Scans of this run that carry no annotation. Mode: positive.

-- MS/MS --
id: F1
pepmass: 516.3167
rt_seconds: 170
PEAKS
133.0883 100
89.0616 78
177.1154 38
102.0703 29
124.0828 17
437.2433 16
481.2719 16
73.0302 15
394.2128 15
513.2845 14
80.0572 13
87.0476 13
305.1617 10
393.8781 9
514.2790 9
261.1339 8
513.7847 8
221.1411 8

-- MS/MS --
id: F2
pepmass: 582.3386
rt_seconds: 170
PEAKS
582.3345 100
133.0891 9
89.0621 7
177.1160 3
102.0699 2
579.3259 2
124.0836 2
579.8282 1
87.0464 1
155.1025 1
80.0565 1
580.3276 1
144.0796 1
73.0305 1
146.0974 1
166.0943 1
221.1429 1
134.0926 1

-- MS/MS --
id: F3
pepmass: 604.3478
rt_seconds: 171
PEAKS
604.3482 100
133.0888 3
601.3398 2
89.0621 2
177.1160 2
601.8409 1
144.0799 1
602.3416 1
166.0933 1

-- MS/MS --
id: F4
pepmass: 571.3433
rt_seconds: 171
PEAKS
133.0887 100
89.0620 66
177.1162 51
144.0799 41
166.0936 23
221.1438 16
569.3246 12
568.3124 11
134.0913 10
525.2973 10
87.0465 8
188.1073 7
437.2482 7
481.2751 6
131.0725 6
265.1701 6
393.2151 5
124.0831 5

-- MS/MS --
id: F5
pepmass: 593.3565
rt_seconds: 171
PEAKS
133.0891 100
89.0620 68
177.1161 56
144.0801 44
166.0935 24
591.3286 19
221.1433 17
591.6661 14
590.3268 13
188.1074 10
589.8253 9
134.0922 7
131.0732 6
178.1208 6
124.0829 5
560.3197 5
87.0462 5
569.3235 4

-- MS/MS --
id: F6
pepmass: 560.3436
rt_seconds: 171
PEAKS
133.0887 100
89.0617 65
177.1162 27
124.0837 19
102.0705 15
80.0569 15
481.2706 13
557.3115 11
87.0470 10
90.0653 10
73.0302 10
525.2960 10
437.2436 9
146.0972 9
557.8128 8
111.0749 8
558.3107 8
349.1915 6

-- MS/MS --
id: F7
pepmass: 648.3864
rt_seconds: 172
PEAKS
648.3860 100
133.0911 3
645.3763 2
177.1191 2
89.0637 2
645.8790 1
144.0825 1
166.0967 1
646.3807 1

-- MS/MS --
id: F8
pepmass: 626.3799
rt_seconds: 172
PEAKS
626.3720 100
133.0913 10
623.0551 7
89.0635 6
177.1189 4
102.0716 2
124.0852 2
624.0565 2
623.3633 2
623.8638 1
144.0825 1
87.0478 1
155.1052 1
146.0986 1
80.0579 1
221.1471 1
134.0943 1
541.0275 1

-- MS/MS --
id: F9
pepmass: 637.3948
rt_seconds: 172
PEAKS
133.0911 100
177.1190 64
89.0635 58
144.0825 49
166.0965 24
633.8634 18
221.1471 17
635.3671 13
634.3615 12
604.3590 10
635.7021 10
188.1102 9
634.8646 6
134.0949 6
87.0478 6
604.8599 5
131.0752 5
265.1743 5

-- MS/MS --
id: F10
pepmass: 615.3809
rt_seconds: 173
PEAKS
133.0911 100
89.0636 72
177.1188 65
144.0822 47
166.0961 23
221.1476 17
613.3647 17
612.3492 16
611.8508 13
188.1100 10
525.3066 10
87.0486 10
569.3326 9
481.2788 7
134.0965 7
582.8476 7
437.2533 7
265.1759 7

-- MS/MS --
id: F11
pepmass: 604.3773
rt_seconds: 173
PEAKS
133.0909 100
89.0636 70
177.1198 25
102.0718 22
124.0859 20
151.0443 20
601.3470 13
87.0482 12
155.1051 10
80.0587 10
73.0320 9
569.3383 8
601.8525 8
146.0995 8
144.0825 7
602.3506 7
180.1086 7
134.0948 6

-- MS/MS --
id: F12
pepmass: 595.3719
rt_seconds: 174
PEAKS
470.2839 100
595.3723 74
345.1950 60
471.2872 31
346.1981 13
344.1869 9
472.2894 5
166.0929 5
343.1797 4
593.3568 3

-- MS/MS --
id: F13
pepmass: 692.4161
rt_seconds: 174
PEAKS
692.4150 100
133.0913 9
89.0637 5
177.1191 4
689.4046 2
124.0857 2
689.9077 2
102.0718 1
144.0826 1
333.0769 1
155.1055 1
221.1474 1
166.0969 1
87.0474 1
146.1000 1
134.0945 1
131.0763 1
690.4078 1

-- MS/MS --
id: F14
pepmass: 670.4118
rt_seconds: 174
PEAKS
133.0913 100
89.0637 56
177.1192 45
124.0860 19
667.3946 19
102.0720 19
155.1050 18
144.0828 14
667.8951 13
87.0480 13
80.0586 10
221.1477 10
166.0965 9
146.0995 8
668.3947 6
73.0323 6
175.1025 5
134.0944 5

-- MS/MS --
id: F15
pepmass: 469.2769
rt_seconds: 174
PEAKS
133.0912 100
469.2729 96
89.0634 89
180.1093 77
177.1190 51
467.2671 50
102.0717 25
124.0851 24
144.0827 23
393.2266 17
437.2531 17
347.1745 15
80.0577 14
73.0314 14
233.0802 12
349.1956 12
87.0480 12
221.1473 11

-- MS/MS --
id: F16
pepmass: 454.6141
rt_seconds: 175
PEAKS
133.0915 100
89.0635 75
177.1198 44
73.0322 27
124.0862 23
102.0716 23
80.0579 21
276.1701 20
144.0835 19
452.9258 18
393.2253 17
221.1461 16
294.1818 15
110.0663 14
437.2547 14
349.1982 13
233.0822 12
292.2035 11

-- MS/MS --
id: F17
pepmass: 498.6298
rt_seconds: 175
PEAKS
133.0885 100
89.0618 90
177.1158 52
496.9438 35
144.0798 24
102.0699 23
124.0833 21
437.2448 16
73.0302 16
393.2168 15
481.2714 14
146.0962 13
221.1429 12
349.1902 12
80.0563 11
166.0932 11
87.0458 11
134.0927 8

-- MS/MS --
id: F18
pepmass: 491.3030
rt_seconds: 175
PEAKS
133.0886 100
89.0618 94
177.1156 39
102.0697 29
73.0305 26
124.0830 24
80.0562 14
144.0798 13
87.0464 11
221.1437 9
166.0933 9
146.0970 7
134.0924 6
152.0623 5
131.0724 5
196.0905 5
90.0654 4
188.1062 4

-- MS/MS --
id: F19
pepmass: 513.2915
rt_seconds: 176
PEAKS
513.2911 100
133.0886 51
89.0618 45
511.2855 30
177.1156 28
511.6200 18
144.0796 16
102.0699 13
124.0833 12
166.0930 8
146.0970 7
481.2714 7
393.2171 7
437.2445 7
73.0302 7
221.1427 7
349.1900 6
87.0462 5

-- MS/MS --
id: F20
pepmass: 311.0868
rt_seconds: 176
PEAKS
156.0800 100
108.0468 43
156.0144 39
92.0517 18
311.0853 14
245.1087 10
218.0275 10
154.0637 9
173.0615 8
155.0717 7
157.0831 7
127.0529 5
230.0830 4
141.0561 4

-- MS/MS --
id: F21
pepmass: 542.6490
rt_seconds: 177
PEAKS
133.0877 100
89.0613 79
177.1145 59
540.6329 48
540.9674 37
144.0788 32
102.0690 22
124.0824 21
166.0923 16
221.1411 14
481.2685 12
525.2947 12
437.2417 12
393.2142 12
349.1870 10
73.0297 10
87.0455 9
146.0961 9

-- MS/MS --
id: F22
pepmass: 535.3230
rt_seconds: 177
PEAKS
133.0876 100
89.0613 76
177.1146 40
102.0691 30
124.0823 25
73.0298 17
144.0788 17
80.0560 13
87.0455 13
166.0924 11
221.1415 9
146.0955 8
134.0910 8
131.0713 6
188.1054 5
155.1012 5
532.6241 5
178.1179 4

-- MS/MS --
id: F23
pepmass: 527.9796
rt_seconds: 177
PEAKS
133.0876 100
89.0613 78
177.1147 55
525.9584 39
526.2930 33
144.0786 29
124.0823 26
102.0693 22
221.1411 15
166.0926 14
525.2947 14
73.0299 12
481.2679 12
87.0456 12
393.2152 12
146.0960 12
437.2416 11
80.0560 9

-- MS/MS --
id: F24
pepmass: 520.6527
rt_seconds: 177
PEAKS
133.0878 100
89.0611 81
177.1147 32
102.0689 31
124.0825 23
144.0786 19
73.0299 18
87.0458 13
80.0556 12
166.0920 11
221.1421 8
146.0956 6
134.0919 5
188.1037 5
117.0930 5
155.1011 4
111.0746 3
518.2828 3

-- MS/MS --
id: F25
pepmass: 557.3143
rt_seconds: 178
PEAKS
557.3142 100
133.0877 32
89.0613 24
177.1143 18
555.3082 14
555.6426 10
144.0789 10
124.0823 7
102.0692 6
166.0925 6
221.1416 5
146.0957 4
481.2679 4
437.2417 4
525.2950 3
73.0300 3
393.2151 3
80.0559 3

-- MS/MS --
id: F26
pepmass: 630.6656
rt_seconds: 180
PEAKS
630.6592 100
133.0808 21
89.0566 14
177.1051 12
144.0712 8
628.6539 8
628.9871 7
166.0833 5
124.0759 4
221.1298 4
102.0639 4
188.0955 2
146.0883 2
613.3152 2
437.2188 2
87.0411 2
393.1942 2
80.0518 2

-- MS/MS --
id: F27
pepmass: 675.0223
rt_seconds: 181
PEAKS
675.0151 100
133.0800 19
89.0561 13
177.1043 11
144.0706 8
672.6742 8
673.0085 8
166.0827 5
673.3433 4
124.0751 4
221.1281 3
102.0630 3
188.0950 2
146.0874 2
87.0406 2
210.1071 2
393.1921 1
657.3349 1

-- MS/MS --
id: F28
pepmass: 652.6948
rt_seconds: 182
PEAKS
133.0801 100
89.0561 61
177.1042 47
124.0754 29
102.0635 26
144.0711 19
166.0829 15
87.0405 13
146.0868 13
80.0511 11
221.1285 11
155.0921 10
73.0256 10
188.0948 8
134.0832 8
131.0645 7
649.9899 6
210.1071 6

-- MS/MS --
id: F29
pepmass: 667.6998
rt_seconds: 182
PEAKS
133.0799 100
89.0560 61
177.1041 45
124.0754 28
102.0632 25
144.0706 21
166.0830 14
146.0870 12
155.0924 10
73.0258 10
188.0946 10
80.0515 10
221.1286 9
87.0406 9
134.0838 7
664.6650 7
131.0643 6
664.9991 5

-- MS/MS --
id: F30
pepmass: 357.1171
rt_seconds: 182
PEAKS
233.0705 100
151.0324 77
311.1140 73
296.0916 41
205.0770 38
173.0518 32
190.0539 20
279.0896 18
145.0586 15
312.1180 15
157.0574 14
297.0960 13
187.0668 12
137.0537 12
189.0824 11
234.0736 11
159.0732 10
177.0831 9

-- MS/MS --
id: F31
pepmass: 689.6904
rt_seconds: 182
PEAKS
689.6892 100
133.0800 21
177.1042 13
89.0560 12
144.0706 8
687.3480 7
687.6837 7
166.0825 6
688.0192 4
124.0750 4
188.0949 4
102.0628 3
221.1284 3
146.0875 2
87.0405 2
210.1068 2
134.0833 2
437.2159 1

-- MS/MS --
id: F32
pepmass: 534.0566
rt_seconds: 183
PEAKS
133.0825 100
89.0577 97
177.1074 39
102.0650 34
124.0775 33
73.0271 28
80.0529 19
87.0423 17
144.0731 15
146.0898 12
221.1322 8
532.2744 7
166.0854 7
134.0861 7
532.5261 6
131.0669 6
525.2753 6
437.2239 6

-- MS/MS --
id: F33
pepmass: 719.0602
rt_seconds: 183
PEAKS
719.0520 100
133.0825 19
177.1073 11
89.0578 10
144.0730 7
166.0856 7
716.7127 6
717.0456 6
717.3788 5
124.0772 4
221.1322 3
188.0980 3
102.0648 3
146.0897 2
87.0421 2
210.1105 2
232.1230 2
131.0670 1

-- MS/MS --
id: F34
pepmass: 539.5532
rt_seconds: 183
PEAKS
133.0825 100
89.0578 88
177.1073 55
102.0650 31
124.0773 31
144.0731 25
73.0271 24
87.0421 17
166.0855 16
146.0901 16
80.0527 16
221.1323 11
525.2748 10
437.2241 9
481.2497 9
393.1980 9
188.0985 8
134.0854 7

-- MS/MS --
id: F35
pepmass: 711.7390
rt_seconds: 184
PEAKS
133.0825 100
89.0576 62
177.1074 54
124.0775 31
102.0651 26
144.0734 24
151.0350 19
166.0860 18
146.0896 15
155.0951 13
221.1321 12
87.0421 12
188.0983 10
80.0528 10
73.0271 8
708.6998 8
210.1116 6
117.0883 6

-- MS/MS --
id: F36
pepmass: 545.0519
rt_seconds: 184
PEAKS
133.0824 100
89.0578 86
177.1075 42
102.0653 34
124.0774 32
73.0270 24
80.0527 16
87.0422 14
146.0904 13
144.0731 11
166.0859 8
221.1328 8
543.2819 7
155.0949 7
543.5317 6
525.2737 6
134.0860 6
131.0661 6

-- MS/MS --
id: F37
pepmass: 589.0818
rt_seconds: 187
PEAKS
133.0807 100
89.0566 85
102.0638 41
177.1051 41
124.0759 37
73.0259 21
80.0516 21
146.0879 17
87.0408 14
144.0699 10
166.0830 10
155.0934 10
134.0838 9
221.1295 9
131.0650 7
151.0327 6
168.1000 5
468.2286 5

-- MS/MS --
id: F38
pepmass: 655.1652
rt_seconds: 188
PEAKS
133.0905 100
89.0631 70
177.1181 42
124.0850 35
102.0713 33
146.0987 16
73.0313 16
87.0475 14
80.0577 13
155.1042 11
144.0818 10
221.1459 8
134.0940 7
166.0959 7
131.0747 6
117.0951 5
175.1021 5
168.1125 5

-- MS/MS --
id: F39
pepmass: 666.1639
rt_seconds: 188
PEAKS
133.0905 100
89.0630 63
177.1182 44
124.0849 37
102.0713 31
146.0987 17
87.0474 14
73.0314 14
155.1043 12
80.0577 11
144.0820 9
221.1460 9
131.0743 7
166.0956 7
134.0942 7
168.1124 6
117.0951 5
175.1017 5

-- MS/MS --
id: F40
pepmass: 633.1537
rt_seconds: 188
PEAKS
133.0904 100
89.0632 62
177.1180 40
102.0713 38
124.0847 35
73.0316 18
146.0988 16
87.0472 15
80.0575 14
155.1045 10
131.0748 7
144.0816 7
117.0951 6
134.0945 5
221.1467 5
166.0955 5
111.0763 5
175.1019 4

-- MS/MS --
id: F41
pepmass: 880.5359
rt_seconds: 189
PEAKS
880.5289 100
133.0903 48
89.0630 28
177.1177 26
144.0822 19
166.0956 13
878.5250 11
188.1092 11
146.0982 9
878.8605 8
124.0852 8
878.1891 8
221.1456 7
102.0710 7
210.1234 5
155.1035 5
232.1369 4
175.1015 4

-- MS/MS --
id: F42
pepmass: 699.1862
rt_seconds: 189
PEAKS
133.0890 100
89.0620 62
177.1161 44
124.0835 36
102.0700 32
146.0971 18
87.0463 14
73.0305 14
155.1024 12
80.0567 12
221.1431 9
144.0801 7
134.0925 7
131.0730 6
117.0936 6
166.0936 6
168.1108 6
175.0998 5

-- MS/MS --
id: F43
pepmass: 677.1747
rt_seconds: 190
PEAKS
133.0889 100
89.0620 66
177.1159 41
124.0833 39
102.0700 34
146.0968 19
73.0307 16
87.0463 15
80.0568 14
155.1025 11
131.0724 7
221.1432 7
144.0800 6
134.0919 6
117.0935 6
175.0986 5
168.1104 5
111.0753 4

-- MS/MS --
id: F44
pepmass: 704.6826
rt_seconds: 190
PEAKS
133.0889 100
89.0620 71
177.1161 46
124.0835 37
102.0701 35
146.0970 19
80.0568 15
144.0799 15
87.0464 14
73.0305 12
166.0937 10
221.1430 10
155.1026 10
131.0728 8
168.1109 7
188.1073 6
117.0939 6
134.0923 5

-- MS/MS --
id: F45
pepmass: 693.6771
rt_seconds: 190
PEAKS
133.0888 100
89.0620 68
177.1159 43
102.0701 39
124.0833 34
146.0969 18
144.0800 15
80.0568 15
73.0305 14
87.0464 13
151.0421 13
166.0934 9
221.1432 9
168.1106 8
155.1023 8
117.0938 8
131.0729 6
134.0923 5

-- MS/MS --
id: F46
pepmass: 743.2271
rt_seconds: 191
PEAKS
133.0911 100
89.0635 60
177.1190 44
124.0855 36
102.0717 33
146.0995 19
87.0478 14
155.1049 13
73.0317 12
80.0580 12
221.1469 9
131.0753 7
168.1135 7
117.0956 6
134.0948 6
175.1029 5
144.0824 5
113.0642 4

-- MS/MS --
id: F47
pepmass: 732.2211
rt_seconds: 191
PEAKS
133.0911 100
89.0636 61
177.1189 42
124.0855 39
102.0717 32
146.0993 19
155.1051 14
87.0478 14
80.0579 12
73.0317 11
221.1467 7
131.0749 7
134.0950 6
168.1137 6
175.1030 6
117.0958 5
144.0822 5
113.0641 5

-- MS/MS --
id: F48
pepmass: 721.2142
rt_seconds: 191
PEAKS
133.0910 100
89.0635 60
177.1190 40
102.0718 37
124.0855 37
146.0993 21
87.0480 16
155.1050 14
80.0579 14
73.0316 12
131.0750 8
221.1467 7
134.0944 7
117.0954 7
168.1133 5
175.1035 4
144.0820 4
115.0800 4

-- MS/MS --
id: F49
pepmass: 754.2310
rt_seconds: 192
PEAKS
133.0911 100
89.0635 58
177.1189 42
124.0855 37
102.0717 31
146.0994 19
87.0478 16
155.1050 13
73.0318 11
80.0580 11
221.1470 9
131.0752 7
117.0957 7
168.1134 7
134.0944 6
175.1026 5
113.0642 4
178.1225 4

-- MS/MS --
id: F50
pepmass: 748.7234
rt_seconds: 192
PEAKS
133.0911 100
89.0635 66
177.1189 45
124.0854 38
102.0717 32
146.0997 21
87.0479 15
80.0580 14
144.0827 13
73.0317 12
155.1046 10
166.0964 9
221.1470 9
168.1130 8
117.0955 7
131.0756 6
175.1031 5
134.0949 5

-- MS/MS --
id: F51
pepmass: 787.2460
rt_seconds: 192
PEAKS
133.0894 100
89.0624 59
177.1167 45
124.0840 35
102.0705 30
146.0977 20
87.0467 15
155.1029 14
80.0570 11
73.0309 10
221.1441 9
131.0736 8
168.1113 7
117.0942 7
134.0928 7
175.1010 6
199.1304 5
113.0628 5

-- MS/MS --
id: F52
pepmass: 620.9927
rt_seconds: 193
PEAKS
133.0894 100
89.0624 76
102.0705 44
124.0841 44
177.1167 35
73.0308 22
80.0571 19
87.0468 18
146.0979 18
155.1031 11
131.0736 7
134.0928 6
117.0944 5
221.1443 5
540.0198 5
111.0759 4
168.1112 4
115.0781 4

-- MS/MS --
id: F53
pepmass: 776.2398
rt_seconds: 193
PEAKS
133.0894 100
89.0623 58
177.1169 43
124.0840 39
102.0704 34
146.0978 21
87.0468 15
155.1032 14
80.0570 12
73.0306 10
221.1439 9
117.0942 9
131.0738 8
168.1113 7
134.0931 6
175.1012 6
199.1304 5
144.0809 4

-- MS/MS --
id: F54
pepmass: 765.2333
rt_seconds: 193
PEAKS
133.0896 100
89.0625 58
177.1169 41
124.0839 36
102.0705 31
146.0977 20
155.1036 14
80.0569 13
87.0467 13
73.0311 11
221.1443 9
131.0740 8
134.0925 7
175.1006 7
117.0942 7
168.1107 6
113.0631 5
199.1305 4

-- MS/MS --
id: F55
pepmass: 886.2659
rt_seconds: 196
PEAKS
133.0833 100
89.0582 52
177.1086 50
124.0783 33
102.0657 26
146.0910 21
87.0427 14
155.0958 14
221.1340 13
168.1035 10
131.0676 9
117.0890 8
175.0925 8
73.0276 8
80.0533 8
134.0867 7
199.1212 6
113.0575 5

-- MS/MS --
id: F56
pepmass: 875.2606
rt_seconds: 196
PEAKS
133.0833 100
89.0584 52
177.1086 46
124.0782 32
102.0657 26
146.0908 20
155.0960 14
87.0428 13
221.1338 12
168.1035 9
131.0676 9
117.0886 8
80.0532 8
175.0924 8
73.0274 7
134.0868 6
199.1211 6
144.0738 5

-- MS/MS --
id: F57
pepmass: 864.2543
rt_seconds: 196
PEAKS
133.0832 100
89.0583 53
177.1086 50
124.0783 34
102.0658 26
146.0909 23
155.0958 16
87.0428 14
221.1338 11
80.0533 10
168.1033 9
131.0671 9
175.0925 8
73.0276 8
117.0889 7
134.0868 6
199.1208 6
113.0574 5

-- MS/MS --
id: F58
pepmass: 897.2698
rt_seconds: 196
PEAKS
133.0833 100
89.0582 49
177.1085 48
124.0781 33
102.0658 23
146.0909 21
155.0961 14
87.0427 14
221.1340 12
131.0678 9
168.1035 9
117.0888 8
175.0924 8
80.0533 8
73.0273 6
134.0866 6
199.1211 6
144.0740 5

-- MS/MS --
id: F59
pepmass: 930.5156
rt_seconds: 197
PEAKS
133.0795 100
89.0557 51
177.1036 48
124.0748 28
146.0867 21
102.0628 21
87.0403 15
155.0916 13
221.1275 13
131.0639 9
168.0987 8
117.0854 8
175.0877 8
80.0510 7
144.0701 7
134.0831 7
73.0252 6
166.0823 6

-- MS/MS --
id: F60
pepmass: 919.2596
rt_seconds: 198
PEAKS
133.0797 100
89.0557 50
177.1035 50
124.0747 29
102.0627 23
146.0868 21
87.0402 14
155.0916 14
221.1277 14
168.0989 9
131.0642 9
175.0877 8
117.0858 8
80.0512 7
199.1161 7
144.0701 6
73.0253 6
113.0544 6

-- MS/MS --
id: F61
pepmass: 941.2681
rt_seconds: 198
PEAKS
133.0796 100
177.1037 52
89.0558 52
124.0747 28
146.0867 22
102.0629 21
87.0402 14
155.0916 13
221.1278 13
168.0989 10
131.0639 10
117.0851 9
175.0880 9
144.0698 8
199.1152 6
134.0832 6
80.0511 6
166.0822 6

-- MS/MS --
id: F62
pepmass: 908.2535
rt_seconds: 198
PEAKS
133.0795 100
89.0559 52
177.1037 48
124.0751 31
102.0630 22
146.0871 21
87.0401 15
155.0918 13
221.1279 12
168.0993 10
131.0642 9
144.0698 8
117.0856 7
175.0871 7
80.0511 7
166.0815 7
134.0828 6
73.0254 5

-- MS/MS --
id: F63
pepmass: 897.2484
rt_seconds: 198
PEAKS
133.0796 100
89.0557 52
177.1035 48
124.0747 33
102.0628 24
146.0869 22
87.0404 13
155.0916 12
221.1273 11
131.0644 10
117.0852 10
168.0993 10
80.0509 9
144.0703 8
175.0874 7
134.0831 6
73.0253 6
166.0829 6

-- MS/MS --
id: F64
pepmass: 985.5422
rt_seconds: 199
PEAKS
133.0795 100
177.1035 54
89.0558 48
124.0747 25
146.0864 19
102.0627 17
221.1275 15
87.0405 14
155.0913 12
166.0821 10
144.0698 10
131.0639 10
168.0988 10
117.0860 9
188.0941 8
175.0883 8
134.0830 7
199.1158 6

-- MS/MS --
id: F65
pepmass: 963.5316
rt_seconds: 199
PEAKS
133.0795 100
177.1036 51
89.0558 50
124.0745 24
146.0869 20
102.0629 19
221.1273 16
87.0402 13
166.0818 12
155.0917 11
144.0699 11
168.0990 10
131.0636 9
188.0946 8
117.0860 7
175.0868 7
199.1156 6
73.0255 6

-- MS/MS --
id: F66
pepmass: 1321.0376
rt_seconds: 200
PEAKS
1321.0291 100
133.0792 59
177.1032 31
89.0555 25
221.1271 9
87.0406 8
1319.0358 8
175.0871 8
166.0815 7
117.0858 7
144.0696 7
265.1518 6
188.0929 6
1319.3700 6
131.0647 6
1318.6881 4
210.1073 4
134.0825 4

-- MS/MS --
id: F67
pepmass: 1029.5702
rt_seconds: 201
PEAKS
133.0809 100
177.1056 56
89.0568 49
124.0766 24
166.0842 21
144.0716 18
221.1298 17
87.0412 16
146.0885 15
188.0965 14
102.0638 13
117.0866 10
168.1007 10
155.0936 9
131.0656 9
1028.0464 9
175.0888 8
210.1082 8

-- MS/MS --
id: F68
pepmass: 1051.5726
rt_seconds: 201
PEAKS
133.0809 100
1051.5623 97
177.1051 54
89.0567 47
144.0712 19
166.0842 19
124.0761 18
102.0639 17
221.1290 14
146.0887 13
87.0410 13
188.0965 12
1050.0665 12
168.1006 11
117.0867 10
175.0890 9
210.1084 9
1049.8110 9

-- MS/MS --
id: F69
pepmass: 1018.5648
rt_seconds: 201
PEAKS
133.0811 100
177.1053 47
89.0568 43
166.0839 23
124.0761 20
146.0881 17
87.0413 17
221.1300 17
144.0717 16
102.0641 15
155.0934 12
131.0649 11
188.0963 10
1017.0420 9
210.1077 9
168.1012 9
175.0890 8
117.0868 8

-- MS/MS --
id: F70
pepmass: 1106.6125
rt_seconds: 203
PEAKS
1106.6079 100
133.0828 82
177.1075 44
89.0579 42
166.0847 16
124.0776 14
144.0724 13
232.1239 12
87.0419 11
1105.1066 11
188.1000 11
221.1329 10
102.0658 9
146.0906 9
210.1110 8
175.0891 8
117.0893 7
157.0808 6

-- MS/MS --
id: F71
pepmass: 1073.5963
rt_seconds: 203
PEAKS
1073.5896 100
133.0825 88
177.1079 52
89.0579 39
1071.5885 39
1071.2520 27
1070.9192 26
188.0979 22
87.0424 17
124.0772 17
144.0735 16
146.0905 16
166.0869 15
131.0673 12
1071.9240 12
1072.0839 11
168.1017 11
221.1324 10

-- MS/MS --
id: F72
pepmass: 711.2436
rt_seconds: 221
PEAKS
367.1516 100
368.1551 23
151.0391 16
133.0860 4
385.1623 4

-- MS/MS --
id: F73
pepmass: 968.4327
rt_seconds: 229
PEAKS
822.3986 100
823.3982 56
396.1823 18
968.4287 16
824.3961 16
151.0396 12
465.2354 8
820.3842 8
821.3890 8
467.2482 7
133.0856 5
147.0453 5
816.3859 5
89.0604 5
613.2849 5
397.1875 4
410.1988 4
297.1119 4

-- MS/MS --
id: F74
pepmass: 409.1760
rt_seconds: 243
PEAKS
409.1771 100
145.0981 38
